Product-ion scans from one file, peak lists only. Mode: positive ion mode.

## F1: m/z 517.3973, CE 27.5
1) 210.110 <136>
2) 238.141 <699>
3) 517.398 <999>

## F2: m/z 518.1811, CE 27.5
1) 114.092 <157>
2) 279.090 <41>
3) 307.084 <337>
4) 320.092 <71>
5) 322.107 <999>
6) 518.181 <611>

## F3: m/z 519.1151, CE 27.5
1) 271.060 <999>
2) 519.114 <70>

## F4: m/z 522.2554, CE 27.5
1) 150.077 <999>
2) 522.256 <280>

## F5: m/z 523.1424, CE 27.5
1) 53.899 <63>
2) 84.082 <75>
3) 112.081 <75>
4) 141.150 <83>
5) 206.237 <78>
6) 302.359 <82>
7) 351.951 <84>
8) 479.149 <95>
9) 517.526 <86>
10) 523.141 <999>

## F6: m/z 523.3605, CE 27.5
1) 71.086 <25>
2) 75.967 <18>
3) 159.941 <19>
4) 222.778 <19>
5) 313.274 <27>
6) 523.361 <999>

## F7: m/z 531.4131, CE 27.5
1) 224.126 <94>
2) 252.157 <772>
3) 531.414 <999>

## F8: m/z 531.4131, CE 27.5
1) 224.126 <119>
2) 252.157 <670>
3) 531.414 <999>

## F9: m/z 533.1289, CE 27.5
1) 285.076 <999>
2) 533.129 <166>

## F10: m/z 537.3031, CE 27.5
1) 136.107 <9>
2) 292.494 <11>
3) 537.304 <999>

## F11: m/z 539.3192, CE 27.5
1) 70.877 <5>
2) 99.135 <6>
3) 115.109 <5>
4) 177.185 <5>
5) 203.053 <12>
6) 229.005 <21>
7) 306.255 <5>
8) 539.320 <999>

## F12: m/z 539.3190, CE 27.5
1) 81.071 <7>
2) 95.086 <9>
3) 121.101 <7>
4) 154.138 <7>
5) 185.042 <8>
6) 272.942 <8>
7) 305.247 <14>
8) 322.273 <12>
9) 521.441 <9>
10) 539.320 <999>

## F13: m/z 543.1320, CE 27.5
1) 71.913 <6>
2) 112.151 <7>
3) 162.043 <17>
4) 217.066 <11>
5) 218.068 <14>
6) 219.063 <77>
7) 261.077 <17>
8) 363.110 <10>
9) 381.077 <15>
10) 543.131 <999>

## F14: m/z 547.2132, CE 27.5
1) 144.081 <63>
2) 146.060 <344>
3) 159.092 <41>
4) 188.071 <999>
5) 205.097 <371>

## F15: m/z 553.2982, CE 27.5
1) 74.651 <10>
2) 75.479 <10>
3) 126.416 <10>
4) 147.247 <10>
5) 283.053 <10>
6) 553.298 <999>

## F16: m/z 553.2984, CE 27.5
1) 391.246 <20>
2) 553.298 <999>

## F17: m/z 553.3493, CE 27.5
1) 245.810 <5>
2) 493.330 <31>
3) 553.350 <999>

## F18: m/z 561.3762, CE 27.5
1) 84.725 <22>
2) 115.728 <23>
3) 117.642 <28>
4) 150.461 <23>
5) 164.609 <21>
6) 219.607 <26>
7) 273.349 <29>
8) 281.237 <22>
9) 561.375 <999>

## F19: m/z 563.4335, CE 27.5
1) 219.174 <999>
2) 264.232 <275>

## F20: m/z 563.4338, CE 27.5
1) 219.174 <999>
2) 264.232 <238>

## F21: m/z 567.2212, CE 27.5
1) 181.074 <98>
2) 182.057 <28>
3) 194.079 <39>
4) 195.063 <190>
5) 227.079 <57>
6) 381.142 <358>
7) 567.220 <999>

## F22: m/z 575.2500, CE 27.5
1) 253.096 <125>
2) 254.104 <135>
3) 266.106 <71>
4) 267.114 <74>
5) 268.121 <109>
6) 294.101 <85>
7) 295.108 <999>
8) 296.115 <784>
9) 312.110 <298>
10) 313.118 <765>
11) 436.186 <181>
12) 452.182 <175>
13) 557.241 <100>
14) 575.250 <903>

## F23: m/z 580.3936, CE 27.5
1) 194.115 <999>
2) 236.162 <85>
3) 238.141 <175>
4) 365.241 <152>
5) 409.267 <63>

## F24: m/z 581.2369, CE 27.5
1) 377.147 <32>
2) 394.173 <35>
3) 395.158 <625>
4) 581.237 <999>

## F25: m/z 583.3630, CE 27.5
1) 81.071 <404>
2) 95.086 <585>
3) 105.071 <383>
4) 107.086 <665>
5) 109.102 <715>
6) 119.086 <595>
7) 121.102 <430>
8) 145.101 <502>
9) 159.117 <362>
10) 401.321 <360>
11) 479.352 <480>
12) 505.331 <470>
13) 565.355 <365>
14) 583.358 <999>

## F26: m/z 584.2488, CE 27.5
1) 174.055 <305>
2) 192.066 <100>
3) 203.034 <49>
4) 219.066 <53>
5) 309.102 <43>
6) 339.111 <63>
7) 340.118 <105>
8) 348.087 <50>
9) 352.082 <160>
10) 362.103 <48>
11) 367.107 <59>
12) 474.190 <96>
13) 566.237 <126>
14) 584.249 <999>

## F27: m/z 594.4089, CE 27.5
1) 194.115 <999>
2) 252.157 <209>
3) 365.241 <161>
4) 423.282 <71>

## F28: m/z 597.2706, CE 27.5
1) 435.182 <35>
2) 449.196 <77>
3) 451.212 <54>
4) 463.175 <169>
5) 477.191 <477>
6) 478.201 <45>
7) 479.208 <79>
8) 490.198 <84>
9) 493.226 <48>
10) 519.240 <50>
11) 549.215 <36>
12) 564.235 <68>
13) 579.261 <61>
14) 597.271 <999>

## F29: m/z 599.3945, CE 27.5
1) 67.055 <329>
2) 69.071 <163>
3) 81.071 <222>
4) 85.029 <232>
5) 95.086 <495>
6) 107.086 <164>
7) 109.102 <999>
8) 121.101 <160>
9) 145.101 <216>
10) 147.117 <152>
11) 397.175 <209>
12) 419.332 <340>
13) 437.342 <709>
14) 599.390 <852>

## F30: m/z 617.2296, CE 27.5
1) 84.960 <51>
2) 143.002 <82>
3) 144.981 <53>
4) 161.012 <108>
5) 162.992 <55>
6) 182.997 <73>
7) 201.007 <134>
8) 240.970 <64>
9) 264.969 <164>
10) 282.979 <354>
11) 300.991 <176>
12) 317.179 <318>
13) 335.189 <142>
14) 617.230 <999>

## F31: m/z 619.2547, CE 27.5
1) 444.190 <40>
2) 457.204 <70>
3) 458.212 <73>
4) 471.219 <101>
5) 472.224 <86>
6) 485.197 <40>
7) 486.204 <103>
8) 489.228 <37>
9) 499.213 <156>
10) 527.211 <102>
11) 531.239 <122>
12) 559.232 <514>
13) 587.227 <174>
14) 619.255 <999>

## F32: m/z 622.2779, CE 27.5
1) 447.230 <43>
2) 460.191 <21>
3) 461.192 <47>
4) 462.202 <37>
5) 475.213 <238>
6) 476.220 <116>
7) 477.228 <95>
8) 489.228 <27>
9) 503.211 <28>
10) 535.242 <36>
11) 547.233 <34>
12) 563.265 <126>
13) 607.256 <27>
14) 622.279 <999>

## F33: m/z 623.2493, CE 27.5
1) 433.239 <57>
2) 446.249 <31>
3) 447.218 <26>
4) 477.229 <374>
5) 491.203 <342>
6) 492.253 <47>
7) 501.229 <80>
8) 502.238 <34>
9) 503.207 <42>
10) 519.236 <41>
11) 521.218 <72>
12) 536.242 <344>
13) 563.231 <62>
14) 623.250 <999>

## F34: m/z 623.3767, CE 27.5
1) 57.071 <14>
2) 67.055 <15>
3) 79.055 <14>
4) 81.070 <18>
5) 93.070 <17>
6) 95.086 <15>
7) 97.102 <14>
8) 107.086 <12>
9) 109.101 <16>
10) 135.116 <11>
11) 367.136 <11>
12) 545.252 <13>
13) 587.466 <13>
14) 623.371 <999>

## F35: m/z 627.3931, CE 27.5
1) 315.163 <460>
2) 333.173 <999>
3) 351.183 <177>
4) 591.373 <52>

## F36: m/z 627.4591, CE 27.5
1) 50.253 <39>
2) 58.506 <40>
3) 62.109 <40>
4) 64.312 <42>
5) 68.651 <43>
6) 72.658 <40>
7) 80.461 <47>
8) 124.785 <47>
9) 420.995 <51>
10) 444.592 <48>
11) 627.459 <999>

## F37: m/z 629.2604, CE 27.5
1) 121.101 <84>
2) 321.100 <51>
3) 336.123 <149>
4) 337.126 <219>
5) 462.204 <110>
6) 463.211 <97>
7) 488.186 <264>
8) 489.187 <166>
9) 506.194 <261>
10) 507.202 <999>
11) 517.222 <76>
12) 535.238 <78>
13) 579.224 <880>
14) 629.256 <910>

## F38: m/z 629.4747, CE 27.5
1) 156.190 <26>
2) 365.229 <26>
3) 629.474 <999>

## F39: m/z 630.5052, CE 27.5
1) 74.061 <42>
2) 122.082 <51>
3) 242.248 <214>
4) 290.269 <893>
5) 292.097 <46>
6) 320.092 <372>
7) 321.099 <104>
8) 336.123 <999>

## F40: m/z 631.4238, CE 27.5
1) 290.269 <70>
2) 317.178 <286>
3) 320.092 <115>
4) 321.098 <172>
5) 335.153 <46>
6) 335.189 <951>
7) 336.123 <999>
8) 336.191 <50>
9) 337.127 <250>
10) 353.199 <339>
11) 595.403 <208>
12) 613.416 <67>

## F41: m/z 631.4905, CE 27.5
1) 52.050 <6>
2) 131.957 <9>
3) 248.066 <8>
4) 379.677 <7>
5) 473.760 <8>
6) 631.491 <999>

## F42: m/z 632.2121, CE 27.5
1) 290.081 <70>
2) 304.061 <88>
3) 318.076 <95>
4) 319.084 <499>
5) 334.107 <999>
6) 452.149 <42>
7) 632.212 <544>

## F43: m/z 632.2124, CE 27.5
1) 84.081 <226>
2) 85.085 <45>
3) 290.081 <90>
4) 302.074 <45>
5) 304.058 <63>
6) 318.076 <116>
7) 319.084 <547>
8) 334.107 <999>
9) 452.147 <57>
10) 632.209 <638>

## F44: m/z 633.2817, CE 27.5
1) 457.242 <128>
2) 459.212 <95>
3) 460.226 <370>
4) 461.234 <91>
5) 485.234 <570>
6) 486.201 <150>
7) 492.252 <74>
8) 500.222 <75>
9) 505.224 <142>
10) 515.245 <430>
11) 531.239 <557>
12) 559.233 <232>
13) 591.261 <913>
14) 633.282 <999>

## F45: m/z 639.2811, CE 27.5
1) 446.208 <44>
2) 459.219 <40>
3) 475.212 <60>
4) 487.213 <44>
5) 488.216 <62>
6) 491.203 <75>
7) 501.224 <112>
8) 502.243 <71>
9) 533.250 <128>
10) 534.264 <66>
11) 561.244 <476>
12) 589.239 <114>
13) 621.264 <542>
14) 639.280 <999>

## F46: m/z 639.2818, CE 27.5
1) 465.227 <104>
2) 501.229 <49>
3) 502.203 <59>
4) 503.242 <73>
5) 519.239 <69>
6) 521.254 <80>
7) 537.251 <63>
8) 547.233 <294>
9) 561.251 <51>
10) 565.245 <233>
11) 575.233 <47>
12) 579.259 <67>
13) 607.255 <180>
14) 639.282 <999>

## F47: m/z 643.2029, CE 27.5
1) 455.172 <117>
2) 482.162 <37>
3) 483.167 <185>
4) 499.165 <41>
5) 511.162 <26>
6) 523.161 <53>
7) 527.156 <425>
8) 537.180 <34>
9) 539.193 <467>
10) 615.208 <87>
11) 625.445 <23>
12) 643.204 <999>

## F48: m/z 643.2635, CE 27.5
1) 468.168 <81>
2) 482.183 <272>
3) 497.205 <74>
4) 584.251 <999>
5) 643.261 <348>

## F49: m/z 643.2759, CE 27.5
1) 107.086 <43>
2) 409.201 <44>
3) 443.218 <112>
4) 451.208 <47>
5) 470.117 <243>
6) 481.224 <50>
7) 484.130 <78>
8) 497.253 <138>
9) 511.274 <76>
10) 512.271 <51>
11) 539.268 <169>
12) 599.287 <999>
13) 625.262 <57>
14) 643.273 <993>

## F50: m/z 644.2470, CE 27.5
1) 469.152 <71>
2) 470.191 <130>
3) 483.166 <245>
4) 497.184 <45>
5) 498.190 <180>
6) 514.179 <115>
7) 567.223 <48>
8) 585.235 <999>
9) 644.247 <901>

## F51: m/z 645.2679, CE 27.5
1) 406.268 <9>
2) 499.215 <35>
3) 521.195 <32>
4) 526.198 <11>
5) 539.202 <13>
6) 573.250 <10>
7) 585.246 <85>
8) 595.232 <10>
9) 605.281 <19>
10) 613.242 <14>
11) 627.257 <17>
12) 631.686 <9>
13) 639.390 <10>
14) 645.268 <999>

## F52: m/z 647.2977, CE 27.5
1) 444.229 <49>
2) 458.253 <66>
3) 459.215 <92>
4) 460.226 <259>
5) 461.235 <61>
6) 472.227 <93>
7) 485.234 <182>
8) 492.254 <60>
9) 505.223 <104>
10) 517.261 <111>
11) 545.255 <860>
12) 573.250 <214>
13) 605.276 <430>
14) 647.298 <999>

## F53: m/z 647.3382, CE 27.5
1) 69.071 <50>
2) 86.097 <999>
3) 245.186 <393>

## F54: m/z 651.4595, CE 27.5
1) 67.055 <15>
2) 101.953 <9>
3) 121.102 <13>
4) 146.188 <10>
5) 149.031 <10>
6) 181.990 <12>
7) 336.940 <11>
8) 351.059 <10>
9) 418.490 <11>
10) 575.848 <13>
11) 613.764 <12>
12) 616.477 <12>
13) 651.460 <999>

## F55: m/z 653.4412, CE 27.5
1) 91.055 <48>
2) 119.086 <999>

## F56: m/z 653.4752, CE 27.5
1) 50.062 <9>
2) 52.056 <11>
3) 85.988 <9>
4) 95.086 <14>
5) 205.827 <11>
6) 237.747 <11>
7) 253.994 <12>
8) 338.263 <11>
9) 340.851 <12>
10) 439.069 <11>
11) 509.229 <11>
12) 649.572 <13>
13) 653.474 <999>

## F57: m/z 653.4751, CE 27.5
1) 119.087 <11>
2) 243.225 <10>
3) 439.272 <11>
4) 653.475 <999>

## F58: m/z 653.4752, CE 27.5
1) 50.062 <9>
2) 52.056 <11>
3) 85.988 <9>
4) 95.086 <14>
5) 205.827 <11>
6) 237.747 <11>
7) 253.994 <12>
8) 338.263 <11>
9) 340.851 <12>
10) 439.069 <11>
11) 509.229 <11>
12) 649.572 <13>
13) 653.474 <999>

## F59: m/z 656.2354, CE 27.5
1) 480.171 <22>
2) 481.171 <39>
3) 494.143 <58>
4) 509.170 <549>
5) 510.177 <147>
6) 527.179 <24>
7) 537.163 <47>
8) 540.187 <28>
9) 554.167 <107>
10) 569.195 <26>
11) 596.212 <108>
12) 656.235 <999>

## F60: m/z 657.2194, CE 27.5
1) 455.172 <182>
2) 483.166 <306>
3) 499.164 <49>
4) 510.180 <28>
5) 511.162 <35>
6) 523.160 <29>
7) 527.156 <674>
8) 537.185 <35>
9) 629.226 <148>
10) 657.219 <999>

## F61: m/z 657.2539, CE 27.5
1) 285.076 <999>
2) 657.254 <163>

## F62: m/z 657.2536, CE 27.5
1) 270.052 <77>
2) 285.076 <999>
3) 657.252 <51>

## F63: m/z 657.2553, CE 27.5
1) 477.236 <61>
2) 487.210 <53>
3) 495.235 <33>
4) 505.220 <57>
5) 515.208 <44>
6) 523.228 <36>
7) 527.155 <54>
8) 533.219 <153>
9) 546.230 <47>
10) 561.212 <54>
11) 579.262 <240>
12) 589.205 <36>
13) 639.249 <135>
14) 657.260 <999>

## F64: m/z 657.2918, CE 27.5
1) 455.171 <63>
2) 477.234 <54>
3) 483.166 <107>
4) 505.225 <81>
5) 523.234 <67>
6) 527.156 <220>
7) 533.211 <94>
8) 552.237 <80>
9) 561.213 <53>
10) 579.254 <56>
11) 593.239 <74>
12) 611.250 <48>
13) 629.223 <57>
14) 657.302 <999>

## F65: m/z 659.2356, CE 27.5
1) 440.185 <104>
2) 454.199 <112>
3) 455.207 <116>
4) 495.201 <100>
5) 508.172 <108>
6) 512.169 <110>
7) 513.214 <235>
8) 523.198 <999>
9) 525.173 <122>
10) 527.190 <115>
11) 529.156 <184>
12) 541.208 <945>
13) 627.209 <770>
14) 645.218 <351>

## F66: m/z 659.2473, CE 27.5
1) 56.901 <5>
2) 76.101 <7>
3) 152.970 <6>
4) 551.205 <8>
5) 599.226 <48>
6) 627.218 <8>
7) 659.247 <999>

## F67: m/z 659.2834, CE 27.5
1) 68.040 <23>
2) 73.899 <22>
3) 94.026 <24>
4) 142.969 <28>
5) 147.117 <31>
6) 197.086 <29>
7) 283.327 <30>
8) 509.193 <151>
9) 527.204 <193>
10) 542.226 <37>
11) 553.116 <32>
12) 585.247 <46>
13) 628.264 <59>
14) 659.283 <999>

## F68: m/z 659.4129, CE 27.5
1) 201.037 <5>
2) 641.402 <6>
3) 659.413 <999>

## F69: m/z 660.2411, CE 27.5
1) 469.186 <346>
2) 496.212 <102>
3) 512.166 <167>
4) 513.176 <623>
5) 523.199 <159>
6) 524.200 <835>
7) 525.214 <889>
8) 526.180 <108>
9) 527.192 <345>
10) 555.188 <392>
11) 601.229 <759>
12) 628.213 <999>
13) 646.222 <205>
14) 660.245 <321>

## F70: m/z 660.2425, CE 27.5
1) 428.184 <115>
2) 442.201 <171>
3) 443.209 <101>
4) 455.210 <69>
5) 469.181 <82>
6) 513.175 <93>
7) 523.202 <63>
8) 524.199 <65>
9) 525.214 <954>
10) 555.229 <147>
11) 557.240 <999>
12) 601.229 <350>
13) 628.210 <75>
14) 660.243 <888>

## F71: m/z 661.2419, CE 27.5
1) 81.023 <27>
2) 446.402 <33>
3) 521.283 <31>
4) 661.241 <999>

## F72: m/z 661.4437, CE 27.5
1) 52.899 <34>
2) 53.040 <39>
3) 55.055 <42>
4) 71.086 <39>
5) 87.116 <43>
6) 186.779 <53>
7) 331.264 <95>
8) 446.459 <61>
9) 468.322 <49>
10) 661.442 <999>

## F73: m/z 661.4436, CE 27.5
1) 50.203 <24>
2) 53.687 <19>
3) 54.745 <17>
4) 54.789 <19>
5) 57.810 <21>
6) 78.576 <21>
7) 87.430 <20>
8) 91.116 <24>
9) 91.195 <21>
10) 98.020 <20>
11) 125.731 <22>
12) 138.568 <26>
13) 238.334 <26>
14) 661.444 <999>

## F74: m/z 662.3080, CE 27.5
1) 474.226 <90>
2) 476.245 <92>
3) 487.215 <48>
4) 500.228 <54>
5) 501.226 <141>
6) 502.236 <47>
7) 516.250 <182>
8) 574.255 <42>
9) 588.272 <119>
10) 603.299 <107>
11) 619.301 <48>
12) 620.285 <69>
13) 621.295 <25>
14) 662.309 <999>

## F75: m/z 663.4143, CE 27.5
1) 213.080 <120>
2) 229.075 <240>
3) 231.090 <141>
4) 247.085 <118>
5) 255.090 <157>
6) 267.090 <136>
7) 269.106 <588>
8) 273.102 <88>
9) 285.100 <220>
10) 287.116 <261>
11) 333.174 <89>
12) 351.184 <275>
13) 369.195 <259>
14) 663.415 <999>

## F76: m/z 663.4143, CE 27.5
1) 213.081 <38>
2) 217.075 <49>
3) 251.094 <98>
4) 255.090 <302>
5) 267.090 <290>
6) 269.106 <562>
7) 273.101 <211>
8) 285.101 <522>
9) 287.117 <202>
10) 303.113 <47>
11) 333.173 <164>
12) 351.184 <406>
13) 369.195 <374>
14) 663.414 <999>

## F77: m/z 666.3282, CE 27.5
1) 458.245 <67>
2) 459.218 <69>
3) 472.226 <71>
4) 485.234 <156>
5) 517.263 <117>
6) 545.255 <972>
7) 573.250 <204>
8) 605.276 <999>
9) 666.330 <98>

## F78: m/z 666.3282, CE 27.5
1) 458.245 <67>
2) 459.218 <69>
3) 472.226 <71>
4) 485.234 <156>
5) 517.263 <117>
6) 545.255 <972>
7) 573.250 <204>
8) 605.276 <999>
9) 666.330 <98>

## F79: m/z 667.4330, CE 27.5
1) 67.935 <10>
2) 68.934 <11>
3) 70.103 <12>
4) 290.340 <13>
5) 667.434 <999>

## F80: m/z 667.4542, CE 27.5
1) 59.061 <45>
2) 65.023 <16>
3) 67.055 <20>
4) 74.093 <17>
5) 146.040 <21>
6) 292.203 <23>
7) 298.358 <20>
8) 359.217 <23>
9) 667.454 <999>

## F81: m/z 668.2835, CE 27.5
1) 463.211 <50>
2) 479.210 <41>
3) 494.153 <44>
4) 503.204 <40>
5) 507.203 <173>
6) 521.138 <187>
7) 577.246 <47>
8) 581.275 <145>
9) 609.271 <999>
10) 668.288 <475>

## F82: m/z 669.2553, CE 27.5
1) 337.120 <37>
2) 413.419 <34>
3) 449.193 <40>
4) 476.220 <56>
5) 477.227 <126>
6) 487.173 <39>
7) 495.238 <61>
8) 545.217 <60>
9) 575.222 <37>
10) 577.243 <155>
11) 591.220 <159>
12) 637.261 <225>
13) 651.243 <64>
14) 669.256 <999>

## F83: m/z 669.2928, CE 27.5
1) 463.211 <71>
2) 491.242 <70>
3) 550.254 <55>
4) 554.281 <68>
5) 564.269 <52>
6) 581.272 <55>
7) 582.281 <245>
8) 609.275 <96>
9) 637.266 <119>
10) 640.284 <93>
11) 641.292 <86>
12) 651.283 <77>
13) 654.268 <75>
14) 669.287 <999>

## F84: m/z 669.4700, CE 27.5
1) 67.055 <20>
2) 81.071 <23>
3) 95.086 <40>
4) 101.047 <18>
5) 109.102 <18>
6) 123.844 <18>
7) 129.872 <21>
8) 161.993 <18>
9) 195.183 <19>
10) 333.206 <26>
11) 669.470 <999>

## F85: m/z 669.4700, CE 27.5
1) 67.055 <12>
2) 79.055 <8>
3) 81.071 <13>
4) 93.071 <10>
5) 95.086 <13>
6) 107.087 <12>
7) 109.102 <8>
8) 135.117 <10>
9) 173.133 <9>
10) 447.271 <9>
11) 523.270 <14>
12) 547.159 <9>
13) 582.283 <9>
14) 669.470 <999>

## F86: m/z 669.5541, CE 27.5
1) 346.272 <999>

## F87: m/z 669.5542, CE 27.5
1) 346.272 <999>

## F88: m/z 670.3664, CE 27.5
1) 70.066 <121>
2) 72.082 <73>
3) 86.097 <61>
4) 116.071 <39>
5) 175.119 <82>
6) 185.071 <112>
7) 211.086 <93>
8) 239.081 <819>
9) 353.124 <62>
10) 370.152 <82>
11) 437.341 <36>
12) 670.367 <999>

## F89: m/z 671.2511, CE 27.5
1) 455.190 <34>
2) 462.205 <34>
3) 507.182 <69>
4) 523.182 <37>
5) 533.201 <37>
6) 534.174 <29>
7) 535.236 <48>
8) 551.214 <52>
9) 583.237 <35>
10) 593.222 <377>
11) 612.244 <33>
12) 621.217 <75>
13) 653.245 <163>
14) 671.256 <999>

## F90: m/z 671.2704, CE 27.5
1) 246.935 <44>
2) 253.131 <42>
3) 449.208 <46>
4) 491.207 <59>
5) 505.226 <61>
6) 551.245 <45>
7) 604.491 <50>
8) 638.275 <999>
9) 653.222 <51>
10) 654.265 <165>
11) 671.267 <163>

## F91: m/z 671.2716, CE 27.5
1) 285.040 <18>
2) 375.033 <16>
3) 453.227 <33>
4) 454.235 <19>
5) 482.232 <35>
6) 489.190 <17>
7) 491.212 <21>
8) 519.194 <17>
9) 569.235 <56>
10) 590.023 <17>
11) 653.278 <34>
12) 671.270 <999>

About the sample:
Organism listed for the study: Astragalus membranaceus
MS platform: Q Exactive
Dataset: Reference metabolome of Astragalus membranaceus, several tissues, redundant spectra removed
